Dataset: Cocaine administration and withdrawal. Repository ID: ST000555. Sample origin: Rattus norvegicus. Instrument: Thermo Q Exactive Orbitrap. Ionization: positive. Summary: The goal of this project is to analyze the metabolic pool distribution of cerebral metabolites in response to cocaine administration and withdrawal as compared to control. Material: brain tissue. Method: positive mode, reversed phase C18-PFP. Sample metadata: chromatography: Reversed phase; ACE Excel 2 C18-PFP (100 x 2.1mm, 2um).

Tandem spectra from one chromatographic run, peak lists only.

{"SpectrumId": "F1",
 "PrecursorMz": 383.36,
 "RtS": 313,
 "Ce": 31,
 "mz": [228.15, 236.05, 236.85, 244.10, 265.60, 267.27, 290.83, 293.15, 311.15, 336.42, 337.20, 338.32, 340.11, 347.27, 349.94, 351.17, 352.60, 353.96, 365.04, 366.58, 373.80, 383.34],
 "intensity": [13, 8, 9, 8, 10, 7, 11, 25, 35, 21, 8, 15, 7, 13, 10, 28, 11, 17, 91, 22, 7, 100]}

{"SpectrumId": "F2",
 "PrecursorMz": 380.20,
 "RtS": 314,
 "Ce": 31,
 "mz": [144.98, 146.02, 216.51, 217.78, 289.14, 289.97, 361.19, 361.94, 362.97],
 "intensity": [13, 7, 5, 7, 11, 19, 11, 100, 6]}

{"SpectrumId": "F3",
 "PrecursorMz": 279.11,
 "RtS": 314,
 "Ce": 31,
 "mz": [149.00, 204.33, 205.00, 223.10],
 "intensity": [100, 45, 100, 5]}

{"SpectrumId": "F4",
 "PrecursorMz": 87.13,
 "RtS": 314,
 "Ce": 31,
 "mz": [55.10, 57.23, 69.16],
 "intensity": [100, 10, 64]}

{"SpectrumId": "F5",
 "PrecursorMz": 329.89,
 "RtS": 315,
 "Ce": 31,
 "mz": [173.25, 203.44, 215.14, 241.31, 251.03, 253.05, 254.97, 268.95, 273.25, 274.16, 283.16, 284.07, 287.17, 293.49, 297.02, 299.31, 300.14, 301.07, 303.10, 311.14, 312.17, 313.26],
 "intensity": [18, 17, 19, 30, 21, 26, 25, 18, 28, 16, 45, 27, 30, 21, 100, 45, 18, 45, 21, 82, 36, 18]}

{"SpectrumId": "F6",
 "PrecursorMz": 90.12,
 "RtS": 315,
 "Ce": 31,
 "mz": [61.32, 61.98, 71.49, 72.13],
 "intensity": [41, 56, 5, 100]}

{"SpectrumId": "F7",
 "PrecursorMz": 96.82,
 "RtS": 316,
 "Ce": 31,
 "mz": [55.15, 67.08, 68.05, 69.08, 79.19],
 "intensity": [100, 41, 14, 15, 29]}

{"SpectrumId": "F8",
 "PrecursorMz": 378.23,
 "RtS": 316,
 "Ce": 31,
 "mz": [144.95, 216.70, 288.92, 360.88],
 "intensity": [27, 14, 34, 100]}

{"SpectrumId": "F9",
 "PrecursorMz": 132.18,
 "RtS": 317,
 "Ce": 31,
 "mz": [86.12],
 "intensity": [100]}

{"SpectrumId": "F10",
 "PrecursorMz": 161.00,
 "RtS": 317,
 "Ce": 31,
 "mz": [114.12, 115.09, 117.10, 128.14, 129.07, 142.12, 143.07],
 "intensity": [4, 4, 11, 11, 100, 6, 11]}

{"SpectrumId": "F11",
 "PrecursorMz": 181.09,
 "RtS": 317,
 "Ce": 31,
 "mz": [116.14, 132.33, 133.14, 134.14, 135.20, 149.01, 162.07, 163.12],
 "intensity": [7, 5, 58, 100, 21, 6, 4, 7]}

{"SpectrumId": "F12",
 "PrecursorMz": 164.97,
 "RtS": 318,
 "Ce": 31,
 "mz": [132.00, 132.96, 133.98],
 "intensity": [25, 100, 8]}

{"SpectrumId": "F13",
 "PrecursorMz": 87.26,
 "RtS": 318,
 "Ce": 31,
 "mz": [55.09, 57.14, 69.10],
 "intensity": [100, 9, 64]}

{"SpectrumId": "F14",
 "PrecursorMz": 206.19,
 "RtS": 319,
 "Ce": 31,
 "mz": [191.16],
 "intensity": [100]}

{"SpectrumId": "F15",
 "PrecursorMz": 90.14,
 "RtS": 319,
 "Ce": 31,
 "mz": [58.25, 60.55, 61.21, 61.89, 72.09],
 "intensity": [5, 9, 12, 78, 100]}

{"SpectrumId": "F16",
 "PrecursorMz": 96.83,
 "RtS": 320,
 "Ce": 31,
 "mz": [55.15, 69.21, 78.98, 96.95],
 "intensity": [100, 51, 55, 59]}

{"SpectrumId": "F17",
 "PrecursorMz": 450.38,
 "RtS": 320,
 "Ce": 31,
 "mz": [144.97, 216.14, 216.81, 288.45, 289.09, 361.05, 432.92],
 "intensity": [20, 4, 10, 8, 28, 7, 100]}

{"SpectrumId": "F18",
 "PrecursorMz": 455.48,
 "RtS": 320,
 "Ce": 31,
 "mz": [135.10, 194.07, 297.59, 298.49, 325.65, 383.27, 387.07, 391.44, 395.46, 408.38, 423.03, 423.96, 435.09, 436.25, 437.31, 438.36, 444.16, 445.59, 455.38],
 "intensity": [5, 6, 6, 5, 10, 19, 5, 6, 5, 4, 18, 6, 4, 11, 100, 25, 19, 24, 22]}

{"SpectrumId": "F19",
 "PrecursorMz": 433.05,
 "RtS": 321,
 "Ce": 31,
 "mz": [305.37, 323.17, 356.10, 357.16, 359.19, 372.92, 375.24, 376.87, 388.08, 389.18, 391.21, 399.81, 400.85, 401.50, 402.84, 404.35, 405.25, 413.12, 414.76, 418.35, 419.45, 433.29],
 "intensity": [17, 21, 16, 14, 15, 100, 13, 17, 29, 44, 30, 21, 55, 17, 25, 41, 63, 22, 77, 27, 13, 17]}

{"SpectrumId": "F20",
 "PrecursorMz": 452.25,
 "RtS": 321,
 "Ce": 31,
 "mz": [145.01, 146.04, 216.92, 217.83, 289.27, 290.04, 362.03, 433.32, 434.04, 435.11],
 "intensity": [10, 5, 6, 4, 14, 15, 5, 14, 100, 8]}

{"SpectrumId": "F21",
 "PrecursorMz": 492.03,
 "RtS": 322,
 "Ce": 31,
 "mz": [155.16, 243.06, 254.03, 259.25, 337.19, 347.26, 377.41, 381.29, 385.12, 405.33, 419.16, 421.23, 427.04, 445.31, 457.78, 458.83, 459.46, 472.95, 474.00, 475.12, 476.13, 482.69],
 "intensity": [7, 23, 10, 9, 10, 9, 8, 100, 8, 8, 10, 14, 35, 12, 9, 24, 27, 22, 43, 17, 14, 27]}

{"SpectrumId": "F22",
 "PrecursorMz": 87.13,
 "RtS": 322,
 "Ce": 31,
 "mz": [55.09, 57.23, 69.15],
 "intensity": [100, 12, 68]}

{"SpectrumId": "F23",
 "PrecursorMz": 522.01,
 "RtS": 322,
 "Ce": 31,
 "mz": [177.05, 178.11, 194.79, 195.88, 233.07, 234.26, 250.71, 289.01, 432.94, 447.73, 460.47, 461.22, 473.33, 475.18, 479.19, 489.16, 490.27, 502.61, 503.48, 504.23, 505.16, 512.12],
 "intensity": [100, 22, 47, 7, 26, 5, 30, 12, 51, 8, 8, 58, 6, 7, 86, 20, 7, 13, 40, 34, 21, 11]}

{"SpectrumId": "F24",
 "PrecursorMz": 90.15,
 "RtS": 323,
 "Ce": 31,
 "mz": [60.62, 61.76, 72.06],
 "intensity": [13, 69, 100]}

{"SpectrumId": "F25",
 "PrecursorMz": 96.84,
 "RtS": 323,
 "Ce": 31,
 "mz": [55.13, 68.36, 69.11, 79.13, 87.00, 88.72],
 "intensity": [100, 10, 65, 95, 16, 44]}

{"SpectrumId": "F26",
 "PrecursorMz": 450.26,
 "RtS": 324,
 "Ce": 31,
 "mz": [145.01, 216.68, 288.86, 361.05, 432.97],
 "intensity": [21, 13, 41, 7, 100]}

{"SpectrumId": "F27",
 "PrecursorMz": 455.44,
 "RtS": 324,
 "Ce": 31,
 "mz": [283.11, 313.31, 318.25, 383.41, 409.25, 422.32, 423.20, 424.53, 436.35, 437.19, 438.11, 443.19],
 "intensity": [5, 4, 8, 4, 5, 4, 12, 5, 25, 100, 28, 4]}

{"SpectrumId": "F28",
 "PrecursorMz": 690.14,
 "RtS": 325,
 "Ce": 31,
 "mz": [383.27, 501.39, 545.37, 546.35, 547.52, 602.47, 613.47, 656.75, 657.53, 658.62, 671.04, 672.33],
 "intensity": [4, 5, 100, 29, 7, 7, 8, 5, 23, 7, 33, 12]}

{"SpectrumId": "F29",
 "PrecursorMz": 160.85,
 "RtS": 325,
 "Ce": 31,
 "mz": [114.14, 115.11, 117.05, 128.14, 129.03, 133.16, 142.07, 143.05],
 "intensity": [5, 5, 13, 27, 100, 5, 10, 16]}

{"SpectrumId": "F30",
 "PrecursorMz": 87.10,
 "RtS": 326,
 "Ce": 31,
 "mz": [55.07, 57.12, 69.15],
 "intensity": [100, 11, 54]}

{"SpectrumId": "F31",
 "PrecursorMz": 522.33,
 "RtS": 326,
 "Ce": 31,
 "mz": [216.74, 288.90, 361.00, 432.94, 504.98],
 "intensity": [11, 47, 12, 10, 100]}

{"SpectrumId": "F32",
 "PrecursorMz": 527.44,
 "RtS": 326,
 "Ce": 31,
 "mz": [264.88, 298.55, 308.74, 323.69, 327.17, 355.59, 367.93, 386.42, 421.02, 421.71, 436.49, 455.45, 466.27, 481.32, 482.52, 496.23, 499.34, 502.66, 509.13, 510.24, 516.53, 527.45],
 "intensity": [5, 5, 5, 6, 17, 6, 9, 7, 9, 10, 9, 11, 6, 11, 5, 6, 7, 8, 100, 23, 6, 15]}

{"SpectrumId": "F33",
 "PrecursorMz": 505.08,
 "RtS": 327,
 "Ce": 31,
 "mz": [343.20, 436.54, 437.56, 443.22, 444.45, 445.24, 446.12, 447.15, 455.05, 459.08, 461.32, 471.95, 472.61, 473.29, 474.63, 475.58, 477.21, 485.43, 486.33, 487.30, 491.01, 505.41],
 "intensity": [26, 24, 34, 22, 25, 36, 24, 25, 37, 24, 24, 28, 38, 100, 32, 35, 23, 25, 30, 98, 25, 26]}

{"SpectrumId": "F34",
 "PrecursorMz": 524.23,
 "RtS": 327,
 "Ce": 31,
 "mz": [216.89, 217.89, 288.98, 289.93, 360.93, 361.91, 433.87, 505.45, 506.10],
 "intensity": [7, 4, 21, 25, 5, 10, 11, 35, 100]}

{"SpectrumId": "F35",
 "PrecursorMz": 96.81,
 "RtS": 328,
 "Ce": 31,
 "mz": [55.30, 69.12, 79.20],
 "intensity": [100, 70, 43]}

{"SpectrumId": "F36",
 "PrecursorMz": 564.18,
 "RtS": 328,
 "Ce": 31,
 "mz": [199.22, 229.55, 271.17, 357.25, 377.42, 411.36, 419.30, 425.21, 472.42, 503.23, 504.74, 516.49, 517.86, 520.03, 530.79, 531.53, 532.30, 533.45, 545.47, 546.57, 547.20, 554.23],
 "intensity": [16, 16, 17, 21, 15, 16, 20, 33, 15, 23, 19, 20, 19, 19, 41, 31, 56, 21, 100, 41, 30, 18]}

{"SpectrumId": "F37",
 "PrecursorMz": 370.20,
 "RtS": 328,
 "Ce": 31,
 "mz": [133.19, 135.22, 147.23, 149.27, 161.13, 175.19, 189.24, 203.26, 205.30, 215.15, 217.31, 219.18, 229.32, 233.23, 243.18, 247.35, 257.22, 259.24, 273.28, 285.31, 287.26, 313.37],
 "intensity": [23, 51, 55, 45, 100, 52, 57, 56, 20, 56, 29, 31, 41, 47, 93, 35, 60, 62, 41, 24, 53, 38]}

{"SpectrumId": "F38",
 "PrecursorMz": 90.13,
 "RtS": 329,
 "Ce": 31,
 "mz": [58.18, 61.34, 62.05, 72.13, 73.12],
 "intensity": [4, 26, 44, 100, 5]}

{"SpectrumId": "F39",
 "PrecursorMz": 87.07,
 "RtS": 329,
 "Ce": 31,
 "mz": [55.09, 57.18, 69.16],
 "intensity": [100, 9, 44]}

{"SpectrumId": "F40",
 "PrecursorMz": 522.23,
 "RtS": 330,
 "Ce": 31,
 "mz": [184.17, 216.07, 216.90, 288.22, 289.02, 360.93, 433.05, 504.26, 504.99],
 "intensity": [16, 5, 11, 5, 49, 14, 10, 18, 100]}

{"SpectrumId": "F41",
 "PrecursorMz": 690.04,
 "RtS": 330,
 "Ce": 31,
 "mz": [301.26, 308.69, 319.28, 321.23, 503.34, 545.35, 602.41, 613.72, 627.63, 628.63, 629.66, 644.37, 645.57, 646.46, 656.35, 657.50, 658.16, 658.96, 671.25, 672.40, 689.73],
 "intensity": [5, 4, 7, 7, 6, 5, 5, 4, 6, 8, 6, 5, 6, 4, 9, 17, 4, 6, 100, 17, 5]}

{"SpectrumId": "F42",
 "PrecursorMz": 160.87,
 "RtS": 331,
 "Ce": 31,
 "mz": [117.25, 128.01, 129.03, 133.06, 142.11, 143.08],
 "intensity": [7, 11, 100, 4, 4, 12]}

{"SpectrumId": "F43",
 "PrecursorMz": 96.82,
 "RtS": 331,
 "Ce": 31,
 "mz": [79.07, 89.25],
 "intensity": [100, 60]}

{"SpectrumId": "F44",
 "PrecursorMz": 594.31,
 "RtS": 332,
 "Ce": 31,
 "mz": [216.79, 288.87, 360.98, 432.35, 433.08, 505.00, 576.97],
 "intensity": [12, 65, 19, 5, 16, 11, 100]}

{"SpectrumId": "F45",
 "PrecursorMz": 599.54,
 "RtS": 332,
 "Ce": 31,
 "mz": [243.77, 251.63, 254.12, 261.29, 290.72, 417.42, 427.59, 436.17, 480.80, 527.54, 534.99, 563.33, 564.23, 566.76, 567.58, 568.26, 569.21, 576.23, 580.96, 582.13, 589.36, 599.52],
 "intensity": [13, 10, 9, 7, 9, 5, 11, 13, 8, 32, 9, 11, 6, 42, 16, 11, 8, 6, 100, 21, 12, 52]}

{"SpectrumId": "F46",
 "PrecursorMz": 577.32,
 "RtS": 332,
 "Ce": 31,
 "mz": [267.17, 325.15, 375.13, 413.15, 424.16, 425.26, 481.88, 503.88, 508.09, 516.98, 518.33, 520.27, 521.10, 526.40, 533.27, 534.03, 544.41, 545.40, 546.04, 558.47, 559.53, 577.61],
 "intensity": [12, 12, 12, 16, 24, 19, 12, 14, 13, 23, 15, 35, 17, 38, 14, 19, 100, 42, 24, 35, 53, 39]}

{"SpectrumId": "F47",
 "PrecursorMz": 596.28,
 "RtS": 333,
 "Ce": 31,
 "mz": [216.80, 217.72, 288.30, 289.04, 289.94, 360.96, 361.99, 432.32, 433.03, 433.89, 505.05, 505.98, 576.46, 577.27, 578.10],
 "intensity": [9, 5, 10, 48, 32, 15, 14, 4, 15, 18, 7, 14, 11, 76, 100]}

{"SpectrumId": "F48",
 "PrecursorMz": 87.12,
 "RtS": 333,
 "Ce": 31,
 "mz": [55.09, 57.20, 69.18],
 "intensity": [100, 10, 59]}

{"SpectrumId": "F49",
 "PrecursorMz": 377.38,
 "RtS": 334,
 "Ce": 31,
 "mz": [143.21, 191.22, 209.17, 227.24, 256.24, 264.19, 265.37, 285.43, 304.28, 307.78, 317.83, 319.07, 321.45, 323.04, 329.19, 344.80, 345.54, 346.30, 347.76, 358.29, 359.42, 363.13],
 "intensity": [14, 21, 16, 24, 21, 18, 14, 14, 20, 33, 47, 19, 20, 36, 19, 100, 30, 16, 16, 42, 21, 45]}

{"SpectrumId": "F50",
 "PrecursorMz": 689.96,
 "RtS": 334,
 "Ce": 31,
 "mz": [319.29, 321.34, 347.27, 411.11, 545.42, 547.74, 602.63, 614.69, 615.80, 627.84, 629.34, 643.39, 644.46, 645.60, 656.58, 657.52, 658.59, 670.46, 671.43, 672.34, 673.35, 688.42],
 "intensity": [16, 15, 25, 11, 14, 11, 26, 22, 11, 10, 17, 40, 16, 10, 27, 100, 29, 27, 60, 20, 12, 16]}

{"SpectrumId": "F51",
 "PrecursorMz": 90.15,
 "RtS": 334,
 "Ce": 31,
 "mz": [60.38, 61.43, 62.06, 72.09, 73.14],
 "intensity": [6, 23, 38, 100, 8]}

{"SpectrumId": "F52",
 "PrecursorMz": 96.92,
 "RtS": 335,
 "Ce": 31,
 "mz": [55.24, 69.18, 79.07],
 "intensity": [14, 100, 11]}

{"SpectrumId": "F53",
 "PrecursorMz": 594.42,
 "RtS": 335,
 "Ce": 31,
 "mz": [216.84, 288.30, 289.01, 360.52, 361.17, 432.25, 433.00, 504.88, 561.41, 562.48, 575.31, 576.37, 577.12],
 "intensity": [11, 9, 58, 12, 12, 6, 19, 15, 27, 8, 4, 17, 100]}

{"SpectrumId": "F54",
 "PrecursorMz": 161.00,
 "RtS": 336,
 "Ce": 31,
 "mz": [117.01, 128.13, 129.10, 143.08],
 "intensity": [7, 9, 100, 7]}

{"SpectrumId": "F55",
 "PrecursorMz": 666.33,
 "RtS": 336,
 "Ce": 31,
 "mz": [216.05, 216.86, 288.39, 289.09, 360.23, 361.01, 431.18, 432.16, 433.03, 504.26, 505.09, 576.54, 577.19, 647.52, 648.99],
 "intensity": [6, 7, 21, 55, 4, 28, 12, 10, 29, 6, 17, 6, 10, 7, 100]}

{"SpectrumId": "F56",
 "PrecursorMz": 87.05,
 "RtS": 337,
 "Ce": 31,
 "mz": [55.08, 57.10, 69.15],
 "intensity": [100, 11, 54]}

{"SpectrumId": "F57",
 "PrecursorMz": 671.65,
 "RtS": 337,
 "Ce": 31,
 "mz": [288.82, 303.25, 343.53, 369.49, 371.33, 434.41, 435.50, 543.96, 569.27, 581.07, 583.38, 598.53, 599.50, 603.80, 607.29, 612.41, 620.36, 628.30, 638.67, 652.32, 653.15, 655.79],
 "intensity": [22, 46, 8, 8, 15, 10, 19, 12, 7, 8, 9, 33, 10, 22, 21, 12, 17, 12, 19, 12, 100, 8]}

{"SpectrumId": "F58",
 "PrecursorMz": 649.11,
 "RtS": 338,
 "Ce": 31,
 "mz": [321.11, 334.67, 382.84, 384.91, 395.37, 561.54, 587.03, 588.46, 602.16, 603.59, 615.50, 616.33, 617.43, 618.54, 621.36, 626.75, 627.91, 629.42, 630.40, 631.43, 638.96, 647.58],
 "intensity": [9, 6, 6, 5, 8, 5, 6, 5, 4, 7, 6, 7, 7, 7, 5, 5, 6, 13, 12, 14, 4, 100]}

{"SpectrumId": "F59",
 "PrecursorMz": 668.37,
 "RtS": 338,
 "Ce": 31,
 "mz": [216.84, 288.32, 289.02, 289.96, 360.95, 362.00, 432.98, 434.07, 504.86, 505.88, 578.01, 650.03],
 "intensity": [6, 8, 30, 26, 13, 12, 15, 15, 6, 19, 13, 100]}

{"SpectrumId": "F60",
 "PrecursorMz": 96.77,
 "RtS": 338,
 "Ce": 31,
 "mz": [55.09, 68.08, 69.05, 79.24],
 "intensity": [59, 13, 100, 38]}

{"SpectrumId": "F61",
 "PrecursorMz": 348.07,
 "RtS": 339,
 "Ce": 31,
 "mz": [204.32, 208.99, 223.14, 249.22, 263.18, 273.21, 277.18, 287.21, 292.50, 297.25, 303.19, 305.14, 314.98, 316.08, 317.35, 319.21, 321.18, 327.20, 329.23, 330.22, 330.98, 343.09],
 "intensity": [24, 17, 60, 22, 36, 34, 28, 25, 17, 32, 18, 23, 53, 24, 35, 45, 36, 19, 100, 38, 61, 50]}

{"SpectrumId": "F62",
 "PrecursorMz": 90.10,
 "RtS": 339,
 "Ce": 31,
 "mz": [61.52, 62.12, 72.08, 73.06],
 "intensity": [33, 19, 100, 5]}

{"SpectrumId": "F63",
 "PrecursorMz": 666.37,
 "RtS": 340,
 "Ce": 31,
 "mz": [216.67, 288.27, 289.05, 359.97, 360.94, 432.08, 433.01, 504.84, 576.33, 577.11, 633.41, 647.60, 649.01],
 "intensity": [12, 7, 72, 5, 26, 7, 27, 27, 7, 12, 5, 6, 100]}
